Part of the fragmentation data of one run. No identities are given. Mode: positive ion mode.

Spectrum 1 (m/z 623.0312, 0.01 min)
223.938   10;
269.938   8;
305.060   9;
311.948   12;
333.953   18;
336.943   13;
351.956   14;
352.940   8;
393.965   13;
411.979   12;
413.976   14;
415.972   20;
454.465   9;
455.985   43;
475.988   40;
477.985   52;
478.084   10;
540.005   87;
541.017   23;
558.018   41;
559.026   12;
623.032   100

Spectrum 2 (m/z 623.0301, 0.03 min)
209.974   8;
267.941   12;
287.945   7;
289.945   8;
311.236   7;
331.955   11;
333.939   8;
336.959   7;
349.967   10;
351.956   17;
391.971   11;
393.976   10;
413.971   11;
415.973   14;
455.990   10;
475.995   17;
477.990   30;
494.027   7;
540.005   70;
541.014   11;
558.016   25;
623.033   100

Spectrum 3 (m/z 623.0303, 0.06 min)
248.918   10;
267.945   10;
269.930   15;
289.948   14;
290.927   13;
309.954   13;
331.952   26;
349.965   10;
353.950   16;
393.971   17;
395.970   11;
413.979   17;
415.970   19;
416.043   11;
416.947   13;
455.986   12;
457.986   10;
475.991   30;
477.989   51;
540.004   100;
558.017   44;
623.032   85

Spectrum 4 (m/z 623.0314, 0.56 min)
189.005   9;
329.958   9;
331.953   21;
332.952   10;
333.958   14;
351.963   28;
353.951   14;
393.974   19;
395.965   10;
414.957   9;
415.969   11;
435.978   11;
455.992   20;
475.987   19;
477.991   31;
479.529   9;
540.006   96;
541.007   39;
543.009   11;
558.016   36;
559.013   9;
623.030   100

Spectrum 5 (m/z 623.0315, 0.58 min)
125.991   14;
247.989   9;
268.934   8;
268.982   12;
309.101   9;
310.010   9;
351.960   10;
373.965   13;
393.971   31;
413.975   13;
415.971   14;
428.691   9;
455.993   20;
456.986   11;
475.994   25;
477.989   34;
478.981   22;
495.994   16;
540.007   100;
541.003   15;
558.016   41;
623.032   92

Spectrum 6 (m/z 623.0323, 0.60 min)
125.993   20;
186.964   16;
206.972   16;
290.925   13;
291.941   16;
309.952   13;
333.952   12;
334.939   14;
351.957   11;
371.972   11;
393.986   18;
413.976   14;
415.976   18;
455.990   37;
457.992   13;
475.993   21;
477.987   48;
540.004   100;
541.006   13;
558.015   40;
559.016   15;
623.030   100

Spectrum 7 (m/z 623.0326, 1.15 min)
168.004   7;
206.966   11;
267.939   10;
291.938   22;
309.952   11;
331.952   10;
371.966   8;
393.970   16;
415.972   23;
425.196   7;
455.488   8;
455.984   15;
457.980   8;
475.990   21;
477.988   27;
478.974   8;
540.005   100;
540.065   8;
540.118   7;
541.011   14;
558.011   30;
623.029   76

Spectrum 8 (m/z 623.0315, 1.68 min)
125.990   16;
189.851   10;
329.955   15;
331.952   23;
353.968   9;
373.974   9;
395.991   13;
412.963   10;
413.976   13;
415.970   23;
433.988   11;
455.984   19;
456.052   10;
475.997   22;
477.007   10;
477.992   29;
478.984   16;
528.941   11;
540.004   75;
541.007   19;
558.020   19;
623.031   100

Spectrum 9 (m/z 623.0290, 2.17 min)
125.992   13;
204.976   10;
206.969   11;
265.943   8;
269.935   11;
289.941   13;
290.933   10;
313.963   9;
331.953   11;
371.967   12;
373.082   8;
393.970   35;
413.969   9;
415.969   15;
455.981   14;
475.991   14;
477.989   29;
539.646   8;
540.009   76;
541.010   13;
558.018   16;
623.026   100

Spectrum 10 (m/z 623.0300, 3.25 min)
82.969   16;
187.941   17;
210.911   17;
269.931   26;
279.092   22;
301.072   34;
303.084   18;
311.970   19;
325.039   18;
331.949   41;
336.955   16;
393.967   26;
412.015   22;
415.976   51;
475.991   35;
476.029   18;
477.994   52;
540.003   89;
541.013   19;
558.019   71;
583.289   19;
623.030   100

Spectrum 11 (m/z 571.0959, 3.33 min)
124.925   8;
128.967   9;
146.076   8;
156.013   8;
199.954   10;
226.023   14;
247.145   11;
248.870   8;
271.024   8;
293.015   25;
298.193   14;
300.243   8;
301.074   100;
301.180   9;
302.072   25;
303.084   32;
332.992   9;
344.986   8;
355.217   8;
363.007   10;
381.966   8;
485.042   9

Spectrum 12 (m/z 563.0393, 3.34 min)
108.047   2;
156.012   5;
254.001   2;
271.032   12;
272.034   2;
292.064   2;
293.014   100;
294.015   14;
295.010   11;
296.012   2;
308.979   2;
311.026   5;
313.027   2;
326.990   6;
344.996   4;
363.007   5;
467.977   2

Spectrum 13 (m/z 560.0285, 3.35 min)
156.013   8;
271.031   13;
272.033   3;
273.028   3;
293.014   100;
294.016   11;
295.011   2;
311.025   4;
345.000   2

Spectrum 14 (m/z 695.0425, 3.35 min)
108.042   7;
118.033   3;
156.012   18;
270.801   4;
271.031   100;
271.096   4;
272.034   15;
273.027   7;
299.011   3;
311.027   4;
345.006   3;
563.030   4;
579.005   33;
580.006   6;
580.986   4;
596.635   4;
597.015   33;
598.017   9;
599.012   13;
600.011   3;
601.002   5;
620.056   4

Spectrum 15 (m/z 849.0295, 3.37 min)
156.012   13;
212.890   12;
271.033   18;
273.034   10;
293.014   39;
294.013   11;
295.009   10;
301.092   10;
307.143   11;
307.222   10;
308.987   100;
309.020   12;
310.985   10;
311.029   13;
314.993   23;
315.999   11;
332.996   13;
363.004   10;
597.013   22;
598.015   11;
742.065   12;
751.948   13

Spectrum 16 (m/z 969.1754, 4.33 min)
136.081   6;
311.079   14;
311.149   6;
312.088   5;
333.065   14;
335.074   5;
344.119   6;
349.074   7;
355.043   12;
356.042   5;
385.053   8;
400.969   5;
596.032   6;
643.184   7;
659.101   100;
659.196   9;
660.105   18;
661.105   15;
661.156   8;
662.100   13;
662.162   6;
663.077   9

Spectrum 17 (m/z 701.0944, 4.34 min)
80.950   4;
229.160   4;
240.894   3;
311.081   6;
333.064   61;
334.063   13;
353.059   3;
355.044   100;
355.928   4;
356.045   24;
357.044   7;
385.044   6;
386.060   3;
389.277   3;
394.235   4;
447.050   3;
531.014   3;
572.967   3;
604.741   3;
659.091   6;
681.072   4;
682.072   3

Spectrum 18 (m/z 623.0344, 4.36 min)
156.011   10;
156.077   17;
164.037   7;
245.105   9;
289.951   8;
311.080   100;
311.331   7;
312.087   21;
313.078   9;
355.045   10;
373.970   9;
391.969   7;
413.979   9;
415.975   10;
455.988   7;
475.991   17;
477.992   14;
483.503   8;
493.993   9;
540.008   38;
558.021   18;
623.032   39

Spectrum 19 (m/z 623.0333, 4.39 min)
86.096   10;
125.987   10;
269.934   15;
291.941   20;
311.078   24;
311.117   11;
329.956   15;
355.052   10;
393.972   45;
413.975   11;
453.970   10;
455.988   30;
457.980   11;
475.998   17;
477.009   14;
477.995   30;
538.013   11;
540.008   74;
541.003   13;
543.014   10;
558.029   16;
623.031   100

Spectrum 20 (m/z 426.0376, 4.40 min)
92.048   8;
108.047   25;
116.031   11;
133.977   10;
137.847   10;
156.013   100;
156.041   10;
156.081   12;
164.932   9;
166.075   10;
169.991   10;
177.085   10;
183.098   10;
213.015   9;
247.059   11;
248.992   10;
303.199   9;
311.016   15;
330.968   9;
333.059   16;
384.995   13;
385.049   11

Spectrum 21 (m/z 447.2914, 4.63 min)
82.946   6;
103.038   8;
148.099   10;
188.953   9;
189.145   8;
202.107   7;
206.974   9;
208.970   6;
249.086   10;
259.159   7;
263.033   8;
286.983   9;
298.993   11;
312.953   8;
315.176   12;
318.919   8;
331.217   6;
375.052   8;
402.208   6;
417.199   11;
426.684   10;
447.291   100

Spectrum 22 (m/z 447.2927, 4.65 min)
103.076   15;
131.000   9;
156.015   13;
164.919   14;
188.964   11;
191.965   9;
220.055   12;
227.153   14;
244.943   10;
259.121   11;
266.929   13;
268.044   13;
281.093   10;
286.825   14;
300.914   11;
338.130   11;
340.914   11;
373.305   14;
389.810   11;
418.153   13;
436.218   12;
447.290   100

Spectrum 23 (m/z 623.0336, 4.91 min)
125.994   14;
162.967   14;
173.079   12;
262.746   13;
266.173   14;
275.945   13;
290.923   17;
331.951   22;
334.107   13;
352.936   14;
405.043   13;
415.971   30;
455.988   20;
473.104   14;
475.998   20;
477.991   27;
478.987   16;
493.995   14;
532.976   15;
540.005   90;
558.013   24;
623.032   100

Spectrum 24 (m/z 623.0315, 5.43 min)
149.010   9;
164.993   9;
166.015   9;
192.950   9;
247.933   9;
289.953   9;
312.886   10;
331.952   9;
393.975   29;
395.972   10;
413.975   31;
415.979   17;
454.050   9;
455.985   19;
475.996   12;
477.990   41;
540.004   60;
541.013   30;
558.016   52;
559.010   12;
602.018   9;
623.033   100

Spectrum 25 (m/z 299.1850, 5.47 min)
107.016   7;
107.086   7;
126.049   7;
169.090   6;
176.076   5;
184.112   12;
185.120   8;
187.097   10;
189.024   5;
194.824   6;
205.086   8;
212.106   21;
213.117   10;
216.856   6;
240.100   6;
241.079   5;
268.098   100;
269.101   17;
271.833   6;
272.082   8;
286.113   6;
286.152   9

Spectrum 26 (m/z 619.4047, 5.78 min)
117.099   27;
125.993   20;
144.003   19;
186.975   19;
270.982   19;
275.919   23;
287.953   21;
289.938   19;
311.966   21;
333.664   20;
393.965   32;
413.973   50;
415.974   28;
455.985   18;
458.003   23;
475.995   28;
477.988   46;
494.020   20;
540.008   100;
541.010   29;
558.019   21;
619.404   37

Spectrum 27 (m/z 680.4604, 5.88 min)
86.076   16;
193.138   13;
199.140   17;
284.859   12;
314.954   15;
336.125   36;
350.162   11;
354.158   14;
364.027   15;
370.128   12;
413.775   15;
420.030   15;
475.987   11;
493.131   13;
516.958   16;
528.794   11;
571.029   11;
572.032   11;
604.124   16;
637.002   12;
675.790   15;
680.460   100

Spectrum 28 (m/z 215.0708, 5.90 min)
85.000   12;
90.902   16;
101.060   16;
105.023   13;
122.101   18;
130.063   13;
141.077   16;
164.095   12;
182.095   16;
183.100   13;
184.018   8;
184.111   55;
185.039   14;
185.119   15;
191.885   9;
196.117   14;
207.220   11;
212.107   100;
213.116   17

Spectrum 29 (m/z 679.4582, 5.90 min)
272.702   11;
306.022   9;
335.361   13;
336.120   28;
337.128   21;
352.088   12;
367.105   9;
369.352   11;
381.096   19;
390.105   13;
404.031   10;
406.068   10;
416.087   10;
425.006   11;
442.714   9;
468.066   9;
534.804   13;
537.469   13;
556.056   16;
600.943   9;
677.621   12;
679.458   100

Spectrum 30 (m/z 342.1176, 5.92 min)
98.978   7;
168.202   7;
184.113   13;
184.988   7;
212.105   9;
227.213   8;
241.110   7;
244.176   8;
268.096   100;
269.102   32;
273.997   7;
276.093   8;
280.068   7;
286.107   19;
290.018   7;
305.080   7;
316.088   13;
328.096   24;
329.037   7;
333.110   7;
334.091   8;
342.115   15

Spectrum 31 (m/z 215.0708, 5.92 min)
84.995   11;
100.041   13;
103.007   16;
113.967   9;
141.074   9;
167.078   18;
183.103   10;
183.848   9;
184.113   60;
185.093   9;
185.113   13;
195.057   20;
204.062   18;
212.107   100;
213.106   10;
213.141   15

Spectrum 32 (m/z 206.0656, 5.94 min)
97.996   50;
125.138   58;
148.082   33;
151.092   19;
154.075   55;
156.083   48;
167.070   48;
167.101   32;
171.120   50;
183.119   37;
184.111   100;
185.126   54;
186.937   34

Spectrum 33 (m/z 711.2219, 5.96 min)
132.003   4;
258.079   5;
314.150   7;
316.084   4;
336.118   26;
337.130   15;
347.016   6;
361.702   5;
398.090   62;
399.094   17;
400.092   8;
402.077   5;
404.031   5;
416.101   100;
417.106   18;
417.996   5;
418.109   11;
434.099   5;
441.123   4;
505.395   4;
668.329   5;
711.215   9

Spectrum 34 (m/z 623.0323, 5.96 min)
172.964   9;
212.105   9;
264.900   9;
264.942   15;
268.094   12;
313.126   9;
323.853   9;
327.973   13;
336.119   33;
336.396   9;
337.125   13;
353.993   10;
393.970   16;
455.993   20;
475.993   14;
476.991   10;
477.986   16;
540.003   100;
541.000   13;
558.021   26;
559.019   12;
623.032   76

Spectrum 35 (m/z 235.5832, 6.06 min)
62.904   100;
105.076   97;
111.011   73;
113.086   40;
125.960   67;
131.009   49;
131.050   82;
149.024   72;
175.062   78;
184.111   70;
212.123   82

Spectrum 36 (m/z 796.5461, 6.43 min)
104.106   34;
137.096   40;
172.878   25;
177.029   25;
196.105   25;
224.048   25;
305.727   31;
329.902   29;
330.180   28;
383.175   25;
480.923   25;
480.997   36;
483.253   32;
488.318   27;
546.856   35;
557.905   41;
582.194   26;
676.235   27;
679.065   25;
702.998   25;
711.928   24;
796.542   100

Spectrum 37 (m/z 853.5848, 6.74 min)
115.082   10;
151.009   10;
164.012   14;
177.130   10;
222.994   8;
234.188   12;
271.103   9;
291.215   9;
350.263   8;
389.862   12;
406.229   10;
436.763   10;
486.822   9;
591.556   9;
721.556   8;
771.032   9;
798.546   9;
799.029   12;
808.006   12;
815.010   8;
851.775   9;
853.585   100

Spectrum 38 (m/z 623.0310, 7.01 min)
115.087   25;
159.873   17;
164.989   19;
184.075   18;
187.952   18;
285.967   17;
343.230   19;
349.958   20;
352.286   21;
353.956   26;
393.969   35;
413.980   37;
415.971   26;
416.960   26;
417.386   20;
431.222   19;
455.981   20;
477.991   70;
540.011   88;
541.006   17;
558.015   27;
623.028   100

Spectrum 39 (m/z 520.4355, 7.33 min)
85.102   11;
149.022   8;
231.870   7;
242.090   8;
242.284   100;
243.287   31;
244.285   7;
253.973   8;
279.088   9;
280.165   6;
297.072   9;
301.143   11;
301.189   13;
321.169   7;
321.982   7;
332.731   7;
339.294   6;
340.056   6;
345.196   10;
348.866   6;
361.158   8;
381.326   7

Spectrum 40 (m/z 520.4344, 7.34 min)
48.992   8;
131.000   11;
149.022   6;
164.919   6;
185.990   7;
242.155   8;
242.281   100;
243.290   24;
244.807   5;
244.956   4;
245.763   4;
273.984   6;
301.134   5;
334.896   5;
348.959   5;
356.984   5;
365.139   7;
369.352   5;
385.182   7;
386.185   4;
419.240   8;
517.331   9

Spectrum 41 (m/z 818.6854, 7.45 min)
86.096   11;
122.104   15;
125.000   13;
143.022   9;
166.064   10;
169.929   12;
184.075   100;
185.077   40;
261.228   9;
264.266   10;
299.248   10;
307.942   9;
334.020   9;
338.796   12;
394.729   12;
475.849   8;
577.509   8;
673.066   9;
675.631   12;
676.645   9;
718.063   8;
798.675   8

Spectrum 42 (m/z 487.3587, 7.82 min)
93.069   8;
141.018   6;
183.076   7;
184.067   5;
191.088   4;
191.149   5;
201.120   5;
207.098   6;
220.097   5;
255.115   7;
262.956   5;
313.045   5;
313.214   6;
315.194   5;
318.215   5;
341.156   7;
373.018   5;
403.125   7;
416.777   6;
427.239   6;
461.284   7;
487.361   100

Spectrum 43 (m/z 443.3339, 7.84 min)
112.112   6;
121.027   7;
125.025   12;
135.003   10;
161.135   10;
179.186   9;
193.025   7;
202.119   7;
213.163   5;
231.970   5;
265.062   12;
266.202   8;
272.840   8;
281.120   7;
282.128   6;
297.946   7;
303.971   7;
313.203   8;
315.187   6;
384.008   6;
443.331   100

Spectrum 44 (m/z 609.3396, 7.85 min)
104.108   14;
140.070   10;
164.932   10;
184.074   9;
220.906   11;
249.149   13;
265.178   11;
265.279   12;
322.970   8;
323.117   11;
329.306   10;
338.807   11;
350.948   14;
376.924   8;
446.315   8;
455.292   12;
499.087   12;
505.310   10;
569.330   7;
589.802   12;
607.340   10;
609.342   100

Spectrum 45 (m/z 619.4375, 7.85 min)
118.085   21;
125.098   17;
125.998   17;
168.004   19;
186.912   18;
208.978   23;
242.288   23;
329.981   20;
354.944   19;
393.973   43;
411.180   17;
413.982   21;
415.963   25;
477.988   33;
497.010   16;
503.265   16;
535.513   18;
540.005   100;
541.031   26;
558.017   23;
587.656   20;
619.439   40

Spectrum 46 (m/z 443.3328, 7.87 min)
89.035   8;
123.118   10;
125.134   12;
129.069   9;
137.019   8;
202.928   10;
209.119   9;
237.081   7;
255.146   10;
258.146   9;
263.136   8;
269.087   7;
271.106   7;
284.182   8;
315.025   8;
315.152   8;
336.214   7;
353.675   11;
356.038   8;
357.194   11;
439.654   13;
443.333   100

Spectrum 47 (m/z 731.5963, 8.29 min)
89.061   9;
104.106   9;
133.088   9;
170.980   12;
177.109   10;
184.074   100;
185.078   14;
204.051   10;
213.201   9;
297.281   12;
316.173   8;
325.358   7;
403.174   9;
417.899   9;
424.278   9;
438.968   7;
530.520   8;
589.523   13;
590.557   7;
591.532   10;
592.538   8;
593.575   9

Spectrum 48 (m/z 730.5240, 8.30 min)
99.080   10;
135.970   8;
146.986   10;
173.132   9;
184.075   100;
185.071   14;
262.000   10;
339.309   9;
341.161   11;
378.331   8;
531.303   8;
533.817   9;
562.309   12;
562.521   8;
589.513   9;
591.525   16;
592.531   9;
594.529   10;
631.547   9;
654.293   9;
671.613   9;
686.429   9

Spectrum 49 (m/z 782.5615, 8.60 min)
98.983   9;
124.089   13;
140.068   14;
155.014   15;
184.074   100;
198.863   10;
299.235   18;
310.318   9;
331.254   13;
355.049   9;
417.078   12;
418.716   14;
468.270   11;
499.371   10;
524.038   9;
547.452   9;
577.514   9;
599.566   10;
601.515   14;
652.982   9;
722.550   9;
782.567   19

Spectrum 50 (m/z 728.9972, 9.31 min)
120.966   7;
177.175   8;
184.074   27;
277.741   10;
292.220   8;
474.398   9;
513.935   8;
542.477   7;
563.309   7;
589.534   20;
591.534   22;
592.541   10;
606.541   10;
669.530   8;
685.434   100;
686.437   42;
687.437   21;
691.890   7;
719.491   8;
721.033   10;
725.520   7;
725.557   9

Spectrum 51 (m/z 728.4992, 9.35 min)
99.084   11;
115.016   14;
117.092   14;
119.961   10;
131.032   10;
175.135   11;
184.071   13;
185.075   10;
186.126   13;
215.145   13;
233.172   12;
273.183   9;
303.140   11;
591.547   14;
664.979   10;
685.434   100;
685.506   11;
686.437   67;
687.448   16;
714.622   10;
725.516   14;
728.507   27

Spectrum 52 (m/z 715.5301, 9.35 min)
117.091   18;
159.138   5;
175.131   8;
184.075   100;
186.123   10;
195.133   5;
214.186   5;
233.176   12;
236.179   5;
239.229   5;
244.167   5;
291.216   8;
350.268   5;
429.276   8;
487.340   5;
573.484   8;
574.504   6;
575.503   12;
576.506   6;
577.521   84;
578.524   26;
579.532   5

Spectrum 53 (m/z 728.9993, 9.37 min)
88.870   8;
117.094   7;
184.074   14;
186.124   13;
244.159   11;
288.201   6;
291.224   13;
363.281   5;
439.226   5;
543.909   6;
589.480   9;
590.552   6;
591.526   17;
612.967   5;
661.442   9;
666.474   7;
669.497   5;
685.435   100;
686.436   33;
687.441   27;
725.021   5;
728.999   8

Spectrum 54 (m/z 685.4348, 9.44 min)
87.043   4;
95.086   4;
184.070   4;
200.126   3;
233.185   4;
249.127   3;
284.815   4;
299.265   3;
313.298   4;
400.273   4;
402.997   3;
416.221   3;
440.184   4;
547.482   4;
554.340   3;
555.461   4;
609.405   3;
610.390   3;
628.402   3;
640.056   3;
641.163   3;
685.433   100

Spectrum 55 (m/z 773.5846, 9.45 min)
118.125   18;
125.000   16;
140.902   12;
155.014   19;
184.074   100;
194.996   14;
219.179   15;
339.297   14;
496.275   14;
496.766   18;
507.327   12;
509.352   14;
548.889   14;
574.562   13;
601.508   13;
631.516   12;
633.578   16;
633.615   12;
754.599   12;
769.712   12;
770.482   15;
773.586   44

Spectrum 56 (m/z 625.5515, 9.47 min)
115.088   73;
116.072   22;
129.055   17;
264.269   72;
282.275   25;
309.289   25;
333.286   21;
351.299   54;
352.288   39;
369.312   42;
370.319   24;
371.169   18;
371.327   38;
371.966   27;
387.323   20;
387.370   16;
540.015   41;
622.031   100;
623.035   59;
623.404   18;
624.047   22;
625.549   30

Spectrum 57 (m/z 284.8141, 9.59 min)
52.041   11;
92.056   13;
97.068   17;
98.961   11;
103.058   17;
133.051   11;
144.082   12;
144.141   12;
145.062   11;
146.062   13;
147.066   41;
160.079   13;
175.062   55;
176.067   12;
186.055   100;
187.058   17;
188.072   23;
202.090   19;
213.085   12;
220.866   14;
226.088   13;
241.268   13

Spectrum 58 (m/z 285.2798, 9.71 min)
91.055   12;
111.125   14;
115.052   14;
131.116   12;
136.049   12;
140.895   15;
146.061   37;
147.070   33;
162.052   12;
172.071   13;
174.059   25;
175.063   82;
176.066   24;
180.084   11;
184.083   11;
186.056   100;
187.056   38;
188.072   27;
200.109   14;
202.081   10;
207.046   11;
212.070   11

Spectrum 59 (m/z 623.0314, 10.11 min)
111.114   15;
115.086   37;
216.037   15;
252.267   16;
264.270   100;
265.272   39;
282.280   23;
292.988   15;
351.305   27;
352.286   20;
369.309   44;
374.013   15;
396.965   17;
413.978   22;
477.989   32;
540.008   55;
558.017   31;
559.022   19;
619.364   15;
620.366   16;
620.470   16;
623.030   56

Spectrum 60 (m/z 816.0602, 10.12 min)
117.093   22;
184.075   100;
186.126   29;
215.146   21;
232.130   13;
233.175   13;
234.186   11;
264.266   18;
279.091   11;
291.217   22;
308.811   15;
355.293   11;
547.159   12;
616.612   16;
634.613   21;
635.621   20;
673.607   15;
796.661   28;
797.666   12;
813.683   17;
814.091   11;
816.060   15

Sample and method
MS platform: maXis
Preparation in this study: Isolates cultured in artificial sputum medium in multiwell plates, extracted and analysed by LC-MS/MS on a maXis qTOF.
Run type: pooled QC
Project: CF Strains ASM Media
